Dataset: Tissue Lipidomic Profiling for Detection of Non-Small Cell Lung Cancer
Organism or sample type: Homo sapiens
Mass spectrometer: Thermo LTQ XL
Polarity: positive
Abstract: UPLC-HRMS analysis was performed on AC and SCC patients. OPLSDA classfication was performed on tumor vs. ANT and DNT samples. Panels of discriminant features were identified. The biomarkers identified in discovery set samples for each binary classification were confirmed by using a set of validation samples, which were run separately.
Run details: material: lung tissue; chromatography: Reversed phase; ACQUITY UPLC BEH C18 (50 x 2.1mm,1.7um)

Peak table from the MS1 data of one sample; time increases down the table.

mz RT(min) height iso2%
698.555 4.73 1.6e6 -
716.566 4.73 1.5e6 -
745.500 4.73 1.4e6 -
622.480 4.73 1.3e6 -
733.582 4.73 1.2e6 -
516.272 4.73 8.2e5 -
554.514 4.73 7.0e5 -
779.519 4.76 3.3e6 -
860.606 4.76 3.0e6 -
615.498 4.76 2.6e6 -
758.495 4.76 2.5e6 -
702.509 4.76 2.1e6 -
822.644 4.76 1.2e6 -
409.346 4.76 1.2e6 -
900.559 4.78 6.6e6 28
884.535 4.78 1.5e6 -
662.558 4.78 1.1e6 -
518.493 4.78 9.7e5 -
749.553 4.78 9.5e5 -
123.055 4.78 7.9e5 -
639.498 4.80 9.2e5 -
821.606 4.82 6.1e6 -
793.565 4.82 2.4e6 -
657.234 4.82 1.8e6 -
657.507 4.82 1.4e6 -
956.716 4.82 8.1e5 -
794.610 4.82 8.0e5 -
900.645 4.84 8.9e6 -
908.672 4.84 7.1e5 -
700.571 4.86 4.4e6 -
862.622 4.86 2.0e6 -
682.560 4.86 2.0e6 -
1135.708 4.86 1.9e6 -
926.572 4.86 1.5e6 -
646.564 4.86 1.2e6 -
890.589 4.86 1.1e6 -
274.092 4.86 1.1e6 -
712.584 4.86 7.4e5 -
520.509 4.88 3.7e6 -
734.571 4.88 2.4e6 -
607.491 4.88 1.5e6 -
801.645 4.88 1.2e6 -
681.471 4.90 3.3e6 -
568.508 4.90 2.3e6 -
659.541 4.90 1.8e6 -
830.677 4.90 1.8e6 -
976.742 4.90 8.8e5 -
619.545 4.90 8.8e5 -
577.497 4.90 8.7e5 -
566.493 4.90 6.8e5 -
626.536 4.93 6.1e6 -
102.128 4.93 2.5e6 -
521.381 4.93 2.3e6 -
643.545 4.93 2.3e6 -
625.535 4.93 1.4e6 -
124.087 4.93 1.4e6 -
566.514 4.93 1.4e6 -
352.321 4.93 8.2e5 -
852.609 4.97 3.4e6 -
812.614 4.97 3.3e6 -
694.560 4.97 3.3e6 -
634.511 4.97 1.6e6 -
100.294 4.97 1.3e6 -
146.165 4.97 1.2e6 -
854.625 5.00 3.7e6 -
788.589 5.00 3.0e6 -
496.508 5.00 2.0e6 -
768.492 5.00 1.9e6 -
442.400 5.00 1.7e6 -
182.632 5.00 1.6e6 -
871.623 5.00 1.6e6 -
894.605 5.00 1.4e6 -
100.406 5.00 1.0e6 -
737.579 5.03 6.6e6 -
749.526 5.03 4.9e6 -
726.505 5.03 4.1e6 -
201.639 5.03 3.4e6 -
705.552 5.03 2.9e6 -
830.625 5.03 2.0e6 -
838.633 5.03 1.8e6 -
608.463 5.03 1.2e6 -
672.539 5.03 1.2e6 -
653.552 5.03 1.2e6 -
772.549 5.05 7.5e6 -
817.500 5.05 7.1e6 -
406.329 5.05 6.4e6 -
764.549 5.05 6.1e6 -
737.511 5.05 5.7e6 -
716.523 5.05 5.1e6 -
864.620 5.05 5.0e6 -
118.086 5.05 4.8e6 -
144.102 5.05 3.7e6 -
752.554 5.05 3.3e6 -
681.507 5.05 2.4e6 -
1175.699 5.05 2.2e6 -
641.529 5.05 2.1e6 -
598.411 5.05 1.9e6 -
813.582 5.05 1.9e6 -
711.494 5.05 1.9e6 -
385.273 5.05 1.7e6 -
685.551 5.05 1.7e6 -
201.890 5.05 1.5e6 -
763.507 5.05 1.4e6 -
753.586 5.05 1.4e6 -
697.499 5.05 1.4e6 -
709.643 5.05 1.3e6 -
714.544 5.05 1.3e6 -
184.068 5.05 1.2e6 -
550.422 5.05 1.1e6 -
793.499 5.07 6.7e6 -
783.531 5.07 4.8e6 -
810.564 5.07 4.3e6 -
175.119 5.07 3.4e6 -
104.071 5.07 3.2e6 -
655.489 5.07 3.2e6 -
836.613 5.07 2.7e6 -
708.479 5.07 2.4e6 -
871.689 5.07 2.3e6 -
189.135 5.07 2.2e6 -
767.484 5.07 2.1e6 -
156.077 5.07 2.0e6 -
763.600 5.07 1.9e6 -
662.476 5.07 1.8e6 -
682.560 5.07 1.8e6 -
719.628 5.07 1.4e6 -
766.573 5.07 1.4e6 -
712.489 5.09 8.4e6 -
599.408 5.09 7.7e6 -
746.508 5.09 7.1e6 -
811.486 5.09 6.6e6 -
649.519 5.09 6.2e6 -
843.514 5.09 5.9e6 -
834.526 5.09 5.7e6 -
502.292 5.09 3.8e6 -
148.060 5.09 3.0e6 -
699.514 5.09 2.7e6 -
651.567 5.09 2.4e6 -
807.634 5.09 2.4e6 -
381.079 5.09 2.4e6 -
360.150 5.09 1.7e6 -
386.377 5.09 1.5e6 -
184.077 5.09 1.5e6 -
337.284 5.09 1.4e6 -
130.050 5.09 1.4e6 -
195.135 5.09 1.4e6 -
308.091 5.09 9.1e5 -
756.625 5.11 5.9e6 -
162.076 5.11 5.8e6 -
383.330 5.11 5.8e6 -
816.536 5.11 5.5e6 -
756.609 5.11 4.8e6 -
159.041 5.11 4.4e6 -
760.546 5.11 4.4e6 -
314.277 5.11 4.0e6 -
318.300 5.11 3.5e6 -
736.583 5.11 3.3e6 -
662.511 5.11 3.2e6 -
180.086 5.11 2.6e6 -
236.149 5.11 2.3e6 -
698.555 5.11 2.1e6 -
735.569 5.11 1.8e6 -
762.564 5.11 1.7e6 -
723.512 5.11 1.7e6 -
754.501 5.11 1.5e6 -
561.503 5.11 1.5e6 -
861.502 5.11 1.5e6 -
762.597 5.11 1.4e6 -
261.108 5.11 1.3e6 -
189.386 5.11 1.2e6 -
920.673 5.13 6.5e6 -
812.578 5.13 3.9e6 -
185.057 5.13 3.4e6 -
554.514 5.13 3.2e6 -
381.315 5.13 1.9e6 -
551.482 5.13 1.9e6 -
526.519 5.13 1.8e6 -
478.461 5.13 1.7e6 -
753.557 5.13 1.5e6 -
552.438 5.13 1.5e6 -
132.065 5.13 1.5e6 -
564.365 5.13 9.0e5 -
363.289 5.15 8.3e6 -
125.000 5.15 7.1e6 -
711.540 5.15 6.9e6 -
536.503 5.15 3.1e6 -
907.527 5.15 3.1e6 -
762.504 5.15 3.0e6 -
123.085 5.15 2.4e6 -
838.600 5.15 2.3e6 -
734.496 5.15 2.2e6 -
736.548 5.15 2.2e6 -
325.273 5.15 1.8e6 -
172.638 5.15 1.0e6 -
343.295 5.15 9.9e5 -
717.468 5.17 4.9e6 -
794.531 5.17 4.4e6 -
829.612 5.17 4.4e6 -
712.513 5.17 4.3e6 -
695.484 5.17 3.2e6 -
172.387 5.17 2.6e6 -
748.549 5.17 2.1e6 -
847.687 5.17 1.7e6 -
885.548 5.20 6.0e6 -
814.602 5.20 5.0e6 -
738.542 5.20 5.0e6 -
688.488 5.20 3.9e6 -
162.112 5.20 3.4e6 -
582.487 5.20 2.6e6 -
710.546 5.20 2.4e6 -
335.258 5.20 2.3e6 -
547.451 5.20 1.5e6 -
801.644 5.20 1.2e6 -
747.599 5.23 7.1e6 -
652.549 5.23 5.5e6 -
856.639 5.23 1.9e6 -
548.453 5.23 9.7e5 -
628.586 5.23 9.3e5 -
856.584 5.27 8.5e6 -
840.620 5.27 8.5e6 24
664.526 5.27 7.3e6 -
781.970 5.27 2.9e6 -
195.639 5.29 4.2e6 -
195.890 5.29 1.9e6 -
783.476 5.29 1.5e6 -
960.745 5.29 1.4e6 -
116.071 5.29 9.4e5 -
369.428 5.29 9.3e5 -
810.528 5.30 6.6e6 -
743.481 5.30 2.4e6 -
760.567 5.30 2.2e6 -
974.727 5.30 1.2e6 -
782.628 5.32 7.1e6 -
811.603 5.32 4.3e6 -
754.595 5.32 3.1e6 -
783.151 5.32 1.6e6 -
887.555 5.32 1.2e6 -
336.326 5.32 8.0e5 -
549.487 5.34 7.9e6 -
816.589 5.34 3.8e6 -
738.529 5.34 3.2e6 -
665.531 5.34 3.1e6 -
721.501 5.34 2.3e6 -
882.601 5.34 1.9e6 -
709.644 5.34 1.3e6 -
660.592 5.34 1.1e6 -
796.627 5.34 9.9e5 -
928.587 5.34 8.7e5 -
765.524 5.36 8.5e6 -
788.544 5.36 7.7e6 -
636.496 5.36 3.4e6 -
641.530 5.36 1.8e6 -
781.983 5.36 1.4e6 -
662.558 5.36 1.1e6 -
151.061 5.36 9.1e5 -
627.549 5.38 2.5e6 -
850.594 5.38 9.5e5 -
514.510 5.38 8.9e5 -
149.132 5.38 8.7e5 -
852.558 5.40 6.1e6 -
771.515 5.40 3.2e6 -
835.595 5.40 3.0e6 -
777.584 5.40 1.8e6 -
608.501 5.40 1.4e6 -
296.258 5.40 1.3e6 -
698.605 5.40 7.6e5 -
714.506 5.44 4.7e6 -
696.594 5.44 2.4e6 -
817.591 5.44 2.0e6 -
172.133 5.44 1.8e6 -
644.546 5.44 1.7e6 -
695.563 5.44 1.4e6 -
256.263 5.44 1.2e6 -
352.321 5.44 1.0e6 -
149.023 5.44 9.3e5 -
340.348 5.44 8.1e5 -
521.381 5.44 7.4e5 -
797.528 5.47 2.7e6 -
714.542 5.47 2.4e6 -
958.734 5.47 2.3e6 -
628.552 5.47 1.3e6 -
712.585 5.47 1.1e6 -
415.211 5.47 1.0e6 -
734.567 5.47 8.9e5 -
713.589 5.47 8.6e5 -
787.600 5.47 7.6e5 -
836.540 5.50 2.2e6 -
757.614 5.50 1.8e6 -
685.552 5.50 1.5e6 -
130.159 5.50 1.5e6 -
275.258 5.50 9.7e5 -
719.623 5.50 8.7e5 -
657.525 5.50 8.3e5 -
171.149 5.50 8.2e5 -
431.352 5.50 7.8e5 -
755.996 5.50 7.6e5 -
879.578 5.52 5.4e6 -
406.329 5.52 4.1e6 -
661.555 5.52 2.3e6 -
228.196 5.52 1.8e6 -
778.577 5.52 1.3e6 -
756.665 5.52 9.0e5 -
559.487 5.52 8.8e5 -
681.600 5.52 8.4e5 -
719.630 5.52 7.5e5 -
175.148 5.52 7.4e5 -
738.503 5.54 4.6e6 -
624.417 5.54 2.8e6 -
643.546 5.54 2.7e6 -
760.562 5.54 2.2e6 -
822.601 5.54 2.1e6 -
757.628 5.54 2.0e6 -
146.165 5.54 1.6e6 -
830.679 5.54 1.2e6 -
167.013 5.54 1.1e6 -
757.132 5.54 7.7e5 -
963.685 5.54 7.4e5 -
861.548 5.56 4.0e6 -
659.539 5.56 1.8e6 -
694.575 5.56 1.3e6 -
878.618 5.56 8.0e5 -
864.560 5.56 7.6e5 -
756.646 5.58 1.7e6 -
647.573 5.58 1.1e6 -
804.603 5.58 1.1e6 -
680.597 5.58 1.0e6 -
736.607 5.58 1.0e6 -
678.584 5.58 9.1e5 -
186.149 5.58 7.9e5 -
125.071 5.58 7.0e5 -
544.339 5.58 7.0e5 -
284.331 5.58 6.9e5 -
878.574 5.60 8.8e6 -
536.165 5.60 5.2e6 27
122.081 5.60 4.1e6 -
842.626 5.60 1.7e6 -
114.091 5.60 1.3e6 -
688.527 5.60 1.3e6 -
453.325 5.60 1.1e6 -
430.376 5.60 1.1e6 -
366.139 5.60 1.1e6 -
747.516 5.62 6.9e6 -
389.305 5.62 2.0e6 -
124.087 5.62 1.8e6 -
956.716 5.62 1.6e6 -
745.584 5.62 1.2e6 -
645.512 5.62 8.6e5 -
930.702 5.62 7.7e5 -
772.524 5.64 3.0e6 -
102.128 5.64 2.3e6 -
820.585 5.64 1.7e6 -
644.491 5.64 1.5e6 -
864.620 5.64 1.2e6 -
422.303 5.64 8.1e5 -
806.602 5.66 6.2e6 -
828.549 5.66 4.2e6 -
201.639 5.66 1.6e6 -
880.579 5.66 1.5e6 -
1075.835 5.66 1.4e6 -
806.468 5.66 1.1e6 -
385.273 5.66 9.9e5 -
807.202 5.66 8.1e5 -
786.527 5.69 8.9e6 -
586.503 5.69 6.3e6 -
572.488 5.69 5.8e6 -
751.541 5.69 1.2e6 -
664.456 5.69 1.1e6 -
502.293 5.69 1.0e6 -
612.518 5.69 9.3e5 -
769.498 5.69 9.0e5 -
291.216 5.69 8.8e5 -
201.890 5.69 8.2e5 -
554.514 5.69 8.0e5 -
383.315 5.73 8.2e6 -
773.531 5.73 8.1e6 -
558.472 5.73 5.2e6 -
779.540 5.73 3.4e6 -
748.521 5.73 3.0e6 -
716.556 5.73 2.9e6 -
848.614 5.73 1.8e6 -
821.588 5.73 1.1e6 -
122.071 5.73 9.2e5 -
354.336 5.73 8.7e5 -
823.510 5.73 8.3e5 -
226.180 5.73 7.8e5 -
693.547 5.74 2.4e6 -
919.659 5.74 8.6e5 -
172.206 5.74 8.6e5 -
746.588 5.74 7.9e5 -
147.117 5.74 6.9e5 -
452.321 5.76 4.7e6 -
645.559 5.76 2.9e6 -
367.336 5.76 2.2e6 -
341.305 5.76 1.8e6 -
551.481 5.76 1.3e6 -
585.485 5.76 1.2e6 -
680.480 5.76 8.8e5 -
533.472 5.76 8.7e5 -
116.143 5.76 7.3e5 -
694.557 5.78 3.1e6 -
742.573 5.78 2.8e6 -
